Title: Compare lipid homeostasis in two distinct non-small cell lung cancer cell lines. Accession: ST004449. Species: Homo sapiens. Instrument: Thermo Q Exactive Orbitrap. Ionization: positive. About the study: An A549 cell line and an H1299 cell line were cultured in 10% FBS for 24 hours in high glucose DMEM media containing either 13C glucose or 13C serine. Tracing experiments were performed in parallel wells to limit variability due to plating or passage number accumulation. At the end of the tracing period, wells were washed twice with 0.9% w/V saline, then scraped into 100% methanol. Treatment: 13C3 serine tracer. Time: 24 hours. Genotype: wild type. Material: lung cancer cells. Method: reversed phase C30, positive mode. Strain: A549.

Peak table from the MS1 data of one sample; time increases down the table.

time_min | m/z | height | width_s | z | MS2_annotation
23.50 | 876.8010 | 5.3e6 | 9 | 1 |
23.50 | 950.8177 | 2.9e6 | 6 | 1 | TG 58:7, C61H104O6 [M+NH4]+
23.50 | 1046.8501 | 1.5e6 | 9 | - |
23.50 | 978.8478 | 1.2e6 | 7 | 1 |
23.50 | 1044.8365 | 1.1e6 | 7 | 1 |
23.50 | 827.7105 | 9.3e5 | 8 | 1 |
23.52 | 946.7396 | 1.3e6 | 6 | 1 |
23.53 | 874.7863 | 3.9e6 | 14 | 1 | TG 52:3, C55H100O6 [M+NH4]+
23.53 | 924.8019 | 3.3e6 | 6 | 1 |
23.54 | 796.7391 | 6.5e6 | 4 | 1 | TG 46:0, C49H94O6 [M+NH4]+
23.54 | 824.7663 | 4.4e6 | 9 | 1 |
23.54 | 902.8172 | 1.7e6 | 15 | 1 |
23.54 | 1018.8207 | 1.2e6 | 9 | 1 |
23.60 | 996.8360 | 5.1e6 | 8 | 1 |
23.60 | 1024.8676 | 1.7e6 | 9 | 1 |
23.60 | 898.7865 | 1.5e6 | 4 | - |
23.60 | 920.7238 | 1.4e6 | 5 | 1 |
23.60 | 1020.8322 | 1.1e6 | 14 | - |
23.64 | 975.7764 | 1.1e6 | 11 | 1 |
23.66 | 998.8499 | 4.3e6 | 10 | 1 |
23.67 | 970.8207 | 1.1e7 | 9 | 1 |
23.70 | 944.8046 | 7.1e6 | 8 | 1 |
23.76 | 950.8172 | 3.8e6 | 8 | 1 | C61H104O6 [M+NH4]+
23.76 | 978.8483 | 1.8e6 | 8 | 1 |
23.80 | 952.8315 | 3.0e6 | 9 | 1 |
23.80 | 926.8152 | 2.8e6 | 7 | 1 | C59H108NO6+
23.80 | 862.7859 | 1.7e6 | 11 | 1 | TG 51:2, C54H100O6 [M+NH4]+
23.80 | 890.8165 | 9.7e5 | 9 | - |
23.81 | 924.8019 | 5.0e6 | 6 | 1 | C59H102O6 [M+NH4]+
23.81 | 836.7704 | 1.7e6 | 7 | 1 | TG 49:1, C52H98O6 [M+NH4]+
23.81 | 864.8002 | 1.1e6 | 11 | 1 |
23.83 | 900.8016 | 2.1e6 | 8 | 1 |
23.91 | 810.7542 | 1.3e6 | 7 | 1 |
23.93 | 836.6681 | 1.2e6 | 9 | 1 |
23.99 | 808.6365 | 3.2e6 | 9 | 1 |
24.01 | 926.8169 | 2.3e6 | 9 | 1 | C59H108NO6+
24.07 | 930.8481 | 2.1e6 | 16 | 1 |
24.09 | 902.8169 | 5.5e6 | 16 | 1 | TG 54:3, C57H104O6 [M+NH4]+
24.09 | 900.8013 | 1.3e6 | 7 | 1 |
24.10 | 876.8014 | 2.3e7 | 8 | 1 | TG 52:2, C55H102O6 [M+NH4]+
